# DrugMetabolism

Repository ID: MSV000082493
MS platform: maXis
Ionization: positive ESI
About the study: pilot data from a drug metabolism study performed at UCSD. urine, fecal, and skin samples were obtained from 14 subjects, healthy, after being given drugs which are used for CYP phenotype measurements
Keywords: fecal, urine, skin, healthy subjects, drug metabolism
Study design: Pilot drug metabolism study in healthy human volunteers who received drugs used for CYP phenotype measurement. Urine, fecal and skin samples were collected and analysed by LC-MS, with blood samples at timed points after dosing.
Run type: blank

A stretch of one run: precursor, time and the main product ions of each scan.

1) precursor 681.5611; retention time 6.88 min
365.136 999
337.105 536
366.143 201
681.566 115
338.108 113
117.089 85
115.074 53
175.130 50
137.104 48
108.083 39
233.174 38
367.146 31

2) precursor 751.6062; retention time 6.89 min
751.603 999
175.132 488
117.087 464
166.129 433
108.083 385
273.188 314
233.175 283
505.341 281
137.104 255
679.456 243
157.121 224
738.501 216
215.151 209
115.072 205
101.092 202
244.166 188
196.139 183
176.791 178
389.258 178
264.191 174
269.251 159
447.292 159
456.317 128
99.075 126
206.143 126
622.422 121
485.337 117
251.183 107

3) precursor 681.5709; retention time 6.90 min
365.137 999
337.105 464
366.139 158
681.563 128
338.111 125
175.131 108
117.088 107
137.104 51
99.077 48
166.127 44
108.082 38
115.073 33
233.175 29
339.115 25
157.120 25
365.085 23
291.216 23
176.130 21
483.359 21

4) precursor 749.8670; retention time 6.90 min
175.133 999
117.089 581
115.073 480
108.083 474
195.147 463
166.129 406
309.279 406
137.102 350
87.039 322
224.169 322
426.303 288
563.378 277
196.143 265
621.432 260
233.178 237
273.186 231
661.443 231
677.452 226
389.252 220
505.325 220
157.115 209
166.070 209
448.287 209
738.509 203
195.807 192
309.797 192
737.481 192
186.200 186

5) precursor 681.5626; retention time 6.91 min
365.137 999
337.106 461
366.141 218
681.561 177
117.089 145
338.107 111
175.134 110
108.082 78
137.105 77
166.125 46
195.150 38
233.173 35
115.075 31
291.220 27
339.113 22
367.140 21
101.095 21
157.119 21

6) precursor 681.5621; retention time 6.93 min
365.136 999
337.105 402
366.138 220
681.570 147
338.110 111
175.133 85
117.090 66
108.082 55
115.071 40
137.104 35
291.212 28
233.173 26
367.149 26
157.122 24
87.043 21

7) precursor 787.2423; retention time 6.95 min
117.088 999
175.132 867
233.175 789
157.121 471
195.149 455
137.106 409
108.084 361
253.845 342
447.290 293
235.160 288
543.882 288
273.192 280
302.206 272
505.347 248
101.091 242
349.254 232
204.150 221
159.136 215
115.072 207
389.248 205
87.041 197
737.497 194
176.133 186
255.159 178
272.176 172
783.635 167
186.123 164
291.206 154

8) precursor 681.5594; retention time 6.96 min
365.137 999
337.105 517
366.139 263
117.089 142
681.555 108
338.106 99
175.133 84
233.175 60
108.084 43
569.332 39
365.078 35
625.379 33
367.141 26
137.102 21

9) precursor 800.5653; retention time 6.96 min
117.088 999
175.133 489
233.176 463
101.091 332
797.573 175
108.082 146
798.060 144
286.867 125
224.169 118
204.155 115
674.730 115
115.071 112
173.114 112
309.236 112
166.126 110
290.203 97
339.336 97
204.104 92
319.175 92
549.543 89
797.517 89
249.073 86
395.338 86
195.147 84
262.195 84
364.250 84
612.923 84
116.076 81

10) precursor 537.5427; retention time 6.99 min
489.808 999
282.280 689
318.790 462
299.307 382
471.797 332
281.294 304
426.798 292
381.801 279
491.802 189
507.821 186
336.806 161
283.282 152
363.789 149
382.808 133
408.782 124
215.804 121
343.821 118
488.797 115
240.025 109
195.023 105
490.810 96
397.788 93
426.766 93
488.763 93
337.809 90
376.139 90
453.775 90
498.483 90

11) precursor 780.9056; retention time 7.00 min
175.131 999
117.090 732
233.173 594
291.219 375
137.105 369
108.082 340
204.151 244
195.147 236
118.091 227
166.128 227
101.089 216
234.181 208
262.205 204
541.388 202
87.038 193
99.078 193
159.134 191
157.118 165
115.073 146
349.268 142
599.431 140
231.158 136
773.569 132
309.235 112
483.350 108
407.303 104
176.134 102
224.165 102

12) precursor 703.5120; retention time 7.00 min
365.136 999
117.090 271
87.040 177
175.132 162
283.266 155
157.114 142
108.083 138
166.125 118
261.133 105
309.278 79
366.135 76
156.067 72
116.079 65
186.126 65
233.175 63
331.263 63
193.780 59
217.105 59
321.124 59
410.742 59
137.103 55
366.234 55
115.071 53
364.669 53
98.915 52
137.057 52
244.169 52
243.043 50

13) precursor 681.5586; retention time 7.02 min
365.136 999
337.105 449
366.139 260
338.108 58
117.090 41
108.084 39
569.324 30
175.132 30
367.143 30
625.377 25
679.584 24
101.092 23
309.276 21

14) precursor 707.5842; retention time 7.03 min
365.138 999
707.578 387
366.137 317
117.089 117
233.175 68
317.898 55
186.122 51
367.146 45
115.072 43
689.683 42
176.136 37
108.081 36
175.128 36
173.114 34
262.200 34
367.268 34
287.023 33
233.201 33
312.220 33
215.156 32
365.082 31
446.777 29
244.166 28
354.223 28
683.145 27
87.040 26
120.094 26
349.233 26

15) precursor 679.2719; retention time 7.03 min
365.136 999
337.105 390
366.137 260
338.108 117
339.108 66
367.143 34
676.611 33
117.086 28

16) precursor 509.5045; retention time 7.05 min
509.508 999
282.281 636
254.252 326
271.273 254
253.261 219
327.344 210
310.304 153
281.295 141
299.303 141
105.028 125
243.243 116
272.275 116
439.819 113
507.328 110
489.786 100
313.147 94
345.726 94
281.154 88
283.283 88
414.221 88
191.130 85
453.777 85
341.207 81
280.169 78
506.777 78
101.057 75
133.076 75
194.995 75

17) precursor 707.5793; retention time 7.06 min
365.135 999
707.584 461
366.139 279
117.088 144
233.177 94
447.308 76
175.135 55
280.265 54
285.279 47
87.039 41
685.159 39
367.141 37
444.809 37
291.027 31
425.295 31
160.979 30
414.221 30
427.306 30
195.149 29
427.024 29
459.249 29
605.872 29
209.030 28
320.327 28
373.257 28
140.019 27
377.076 27
485.297 27

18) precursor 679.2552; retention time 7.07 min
365.137 999
337.106 387
366.141 382
338.107 196
367.142 41
366.181 28
283.265 26

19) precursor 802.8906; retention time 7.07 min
802.883 999
175.130 318
309.228 277
108.085 231
117.088 227
203.096 215
496.313 215
480.014 206
291.214 190
494.418 173
801.219 173
349.257 169
279.204 161
680.468 161
329.178 157
525.357 157
167.128 153
101.091 144
267.849 144
290.842 140
800.451 140
771.510 136
366.145 132
444.270 132
737.501 132
669.962 128
267.186 124
271.818 124

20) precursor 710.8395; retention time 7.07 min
365.136 999
707.579 534
366.140 298
708.589 212
195.147 137
117.087 103
115.073 96
367.145 81
279.874 61
389.249 59
708.520 57
186.122 55
196.133 53
166.137 51
215.140 51
224.189 49
505.335 49
175.129 47
291.205 47
707.485 45
400.344 41
145.102 40
139.989 39
429.371 39
177.120 37
253.189 37
316.266 37
599.448 37

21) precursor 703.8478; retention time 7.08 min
365.137 999
366.144 201
87.040 186
117.087 108
99.075 78
224.171 69
311.295 69
159.134 64
175.138 63
409.262 63
261.143 56
701.543 51
409.772 49
157.118 45
309.269 45
115.077 43
150.135 41
262.186 39
399.075 39
102.098 38
233.186 36
89.056 35
101.091 35
421.753 35
100.080 34
108.084 34
251.181 34
281.242 34

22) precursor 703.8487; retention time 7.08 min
365.136 999
175.132 225
117.089 181
366.141 158
108.081 149
166.126 128
157.118 79
309.284 75
115.071 71
137.106 71
195.146 57
291.214 55
173.108 45
233.176 40
291.712 40
599.421 39
407.369 33
433.304 32
465.012 32
174.905 31
232.166 29
243.080 29
295.280 28
477.087 28
218.184 27
251.040 27
347.253 27
363.916 27

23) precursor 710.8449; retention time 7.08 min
365.137 999
707.579 570
366.141 429
708.576 214
117.087 124
233.176 111
707.490 108
115.072 100
291.217 94
108.081 80
367.142 74
244.167 68
293.696 60
242.192 56
253.194 56
578.883 56
398.786 54
563.379 51
310.223 50
560.934 50
619.403 50
236.158 47
363.798 47
376.277 47
186.121 46
253.856 46
347.240 46
505.335 46

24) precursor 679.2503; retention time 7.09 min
365.136 999
337.104 580
366.140 311
338.108 124
367.147 45
339.114 26

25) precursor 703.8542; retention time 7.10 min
365.136 999
117.089 283
233.171 197
175.130 175
309.281 144
166.128 131
108.083 119
349.259 94
101.092 83
195.148 69
231.158 54
366.135 51
262.199 48
115.072 44
99.078 43
654.016 42
196.079 40
629.064 40
309.223 39
292.221 38
176.132 37
484.360 36
273.206 35
688.669 34
530.327 33
622.440 33
657.454 33
338.115 32

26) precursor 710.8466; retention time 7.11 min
365.136 999
707.578 551
366.139 539
708.587 504
215.152 152
157.120 143
117.088 132
87.042 124
99.078 120
108.080 110
233.173 100
115.071 87
159.134 84
204.156 76
235.172 75
166.129 72
505.332 71
331.218 66
173.125 64
685.036 64
272.207 59
195.142 57
679.501 57
251.184 56
254.177 55
203.108 52
243.104 52
298.877 52

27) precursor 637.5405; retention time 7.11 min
637.537 999
569.388 55
233.176 52
217.094 51
282.993 50
397.271 50
366.138 45
231.160 44
556.423 42
134.982 41
281.292 38
325.164 38
394.970 38
635.586 38
583.381 36
140.983 35
327.161 34
594.991 34
633.606 34
325.195 32
389.291 32
611.929 32
613.009 32
320.185 31
483.251 31
604.307 31
634.358 31
257.025 29

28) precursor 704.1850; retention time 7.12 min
365.139 999
117.088 381
366.141 242
175.129 209
87.040 98
195.150 87
137.104 81
291.217 80
157.123 76
233.170 73
133.073 72
349.260 72
358.107 72
309.280 70
474.339 66
205.160 62
261.135 62
425.317 58
447.307 56
702.615 55
166.126 52
664.664 52
121.103 50
173.959 50
559.891 47
642.033 45
158.112 44
196.063 44

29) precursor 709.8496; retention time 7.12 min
365.137 999
707.581 405
366.145 211
117.087 127
447.288 88
166.126 82
115.072 58
137.104 58
195.803 57
293.208 46
235.165 44
108.082 38
233.175 36
563.382 36
176.135 35
264.713 34
87.042 32
291.234 30
157.104 27
375.941 27
485.844 27
487.337 27
706.996 27
707.474 26
302.210 25
707.671 25
254.179 24
213.784 23

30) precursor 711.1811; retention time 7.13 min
365.136 999
366.142 774
708.583 540
707.578 466
117.088 241
233.178 227
367.142 202
298.879 190
175.132 174
204.156 141
563.372 137
99.079 130
505.337 130
708.667 116
166.128 109
108.082 102
197.122 102
273.188 102
186.127 100
349.281 97
427.799 97
243.199 93
259.851 93
428.283 93
87.040 90
157.102 90
101.091 88
149.044 88

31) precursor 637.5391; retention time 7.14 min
637.541 999
337.105 73
273.192 53
453.447 53
139.149 52
196.136 52
553.987 52
261.119 50
151.984 48
555.093 48
154.058 46
117.071 44
117.090 44
360.962 44
292.082 43
325.190 41
381.159 41
554.349 41
313.193 39
326.202 39
383.351 39
635.384 39
105.066 37
392.256 37
407.312 37
435.246 36
591.129 36
533.343 34

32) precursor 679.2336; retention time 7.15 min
365.137 999
337.104 477
366.141 264
338.110 51
339.109 31
367.141 25

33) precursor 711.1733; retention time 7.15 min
365.137 999
366.143 591
707.580 373
708.586 343
233.172 303
175.130 206
117.090 200
709.580 175
709.493 166
273.191 159
447.296 138
679.462 135
316.249 133
81.026 121
367.145 117
108.082 114
195.803 105
224.171 103
253.842 103
159.136 96
166.121 94
563.372 93
427.293 91
244.168 87
708.487 80
389.250 77
176.134 75
204.155 70

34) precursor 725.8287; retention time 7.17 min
725.834 999
664.458 336
663.465 292
117.088 286
99.076 275
551.332 149
447.300 143
233.171 138
380.240 127
232.114 118
608.412 118
607.378 110
575.494 107
166.119 105
193.773 105
608.383 99
458.797 96
182.004 94
291.093 94
700.563 94
439.182 91
583.916 88
497.282 85
250.040 83
262.194 83
297.178 83
352.229 83
444.275 83

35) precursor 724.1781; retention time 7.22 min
663.452 999
607.390 671
551.332 421
664.463 323
552.334 309
261.139 294
213.116 284
117.090 230
496.333 230
262.200 215
559.885 211
175.133 201
409.779 196
414.737 186
439.039 181
186.127 176
251.046 171
560.854 171
588.386 171
603.924 162
327.175 157
448.816 157
563.382 157
722.634 157
108.080 152
233.027 152
286.862 152
232.118 147

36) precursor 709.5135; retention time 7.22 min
365.135 999
366.142 292
117.088 122
707.578 100
215.154 85
175.129 72
166.124 65
108.081 61
692.652 58
206.141 57
367.143 56
235.165 53
195.151 51
273.195 49
505.340 48
337.097 46
563.392 45
429.301 43
317.893 42
368.763 41
447.272 40
157.117 38
197.117 38
453.653 36
506.343 35
178.129 34
185.119 34
261.708 34

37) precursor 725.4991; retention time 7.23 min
725.497 999
664.450 463
607.391 402
117.091 326
663.448 315
665.467 259
137.104 237
723.854 201
186.126 190
415.241 165
224.167 156
551.328 153
235.156 151
439.206 142
193.770 137
583.392 126
563.374 123
229.149 120
313.205 120
535.128 120
579.250 120
467.813 117
680.477 114
300.203 112
320.233 112
271.821 103
291.171 103
319.198 103

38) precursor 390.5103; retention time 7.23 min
388.394 999
296.332 172
189.971 34
261.045 30
276.083 24
296.290 24
297.335 24
118.083 24
115.964 22
371.671 21
293.884 20
333.294 20

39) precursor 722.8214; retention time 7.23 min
663.447 999
175.136 544
467.815 522
607.390 515
291.149 500
664.457 477
400.271 470
117.089 447
233.172 440
101.095 380
290.159 380
99.082 336
438.292 298
381.249 283
193.772 268
299.680 268
307.166 268
483.350 268
574.373 268
720.446 268
720.186 261
468.305 253
495.285 253
608.395 253
330.666 246
379.188 246
551.338 246
302.209 239

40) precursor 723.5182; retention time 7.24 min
663.453 999
664.453 337
495.275 296
115.069 287
175.132 287
607.381 266
215.142 241
157.118 204
244.163 196
251.832 196
621.414 196
166.130 191
193.773 191
552.328 179
118.091 175
554.356 175
273.193 171
291.217 171
233.172 166
380.253 166
389.248 166
81.030 162
262.134 158
608.399 158
445.277 154
681.309 150
173.076 146
460.975 146

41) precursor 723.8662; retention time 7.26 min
607.387 999
663.442 858
551.333 814
679.451 495
81.027 478
233.173 478
664.465 407
291.220 363
425.312 363
337.106 354
425.194 354
495.256 345
574.874 345
612.921 345
467.305 336
115.067 327
670.456 327
155.078 318
166.127 318
271.828 309
462.673 309
506.338 309
507.351 309
621.414 301
186.123 292
445.239 292
472.781 292
496.327 292

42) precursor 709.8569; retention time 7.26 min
365.137 999
366.138 251
117.089 136
186.124 93
215.151 93
108.084 91
291.215 83
244.160 79
166.125 79
87.040 75
273.189 72
101.093 64
175.129 63
707.604 59
81.027 50
679.457 50
389.277 48
195.153 47
233.171 46
707.572 45
99.076 38
527.345 38
707.140 38
573.907 34
167.138 32
224.166 31
318.224 31
204.154 30

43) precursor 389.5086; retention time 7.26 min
296.331 999
304.025 255
297.339 227
169.041 213
167.034 198
300.101 198
151.102 184
282.013 184
255.088 177
274.033 170
366.257 163
223.065 149
311.226 142
333.294 142
373.976 142
386.143 135
387.725 135
95.042 128
235.104 120
283.167 113
337.173 113
387.268 113

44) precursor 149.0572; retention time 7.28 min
149.057 999
137.018 97
133.073 82
116.963 69
89.056 66
125.956 63
105.030 53

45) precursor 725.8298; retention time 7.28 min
725.828 999
663.460 518
117.088 293
607.386 183
724.186 165
664.460 152
273.186 144
723.859 137
157.110 119
291.224 117
305.868 114
447.304 112
409.274 102
662.330 100
166.129 92
195.147 92
608.392 89
232.856 85
108.078 81
707.704 79
81.027 77
233.177 75
337.107 75
495.254 75
194.765 73
341.371 73
101.087 71
247.828 71

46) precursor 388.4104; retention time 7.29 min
296.331 999
91.051 408
179.109 166
297.336 160
162.977 154
229.080 149
113.132 143
283.157 143
285.035 127
329.090 127
348.923 121
136.964 116
235.895 110
340.016 110
386.336 110
77.031 105
207.016 105
185.854 99
272.220 99
386.397 99
224.979 94
385.954 94
149.055 88

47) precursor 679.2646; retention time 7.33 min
365.136 999
337.105 558
366.139 257
338.105 109
367.141 52
677.481 25
339.116 21

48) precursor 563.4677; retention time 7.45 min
282.281 999
310.311 997
299.310 388
327.332 388
281.298 314
237.116 286
563.464 236
209.116 224
283.281 210
309.327 202
311.312 164
300.307 130
507.397 124
293.175 108
337.106 104
181.050 90
191.110 80
210.121 70
310.357 64
349.840 64
160.909 60
406.758 60
90.970 58
227.079 58
277.903 58
162.071 56
489.189 56
536.801 56

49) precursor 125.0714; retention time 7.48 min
115.961 999
116.968 578
83.057 148
102.951 119
101.946 104
122.021 97
84.059 94
74.935 91
117.955 75
107.057 69
112.948 69
82.061 63
110.955 53
84.040 50

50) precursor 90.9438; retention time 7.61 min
87.001 999
87.998 613
85.018 175
88.017 144
88.998 144

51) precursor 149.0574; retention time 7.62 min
149.057 999
105.026 179
112.957 97
132.925 84
122.966 76
113.957 74
95.019 68
141.959 68
130.964 66
123.005 58
97.027 45
131.971 42
146.079 42
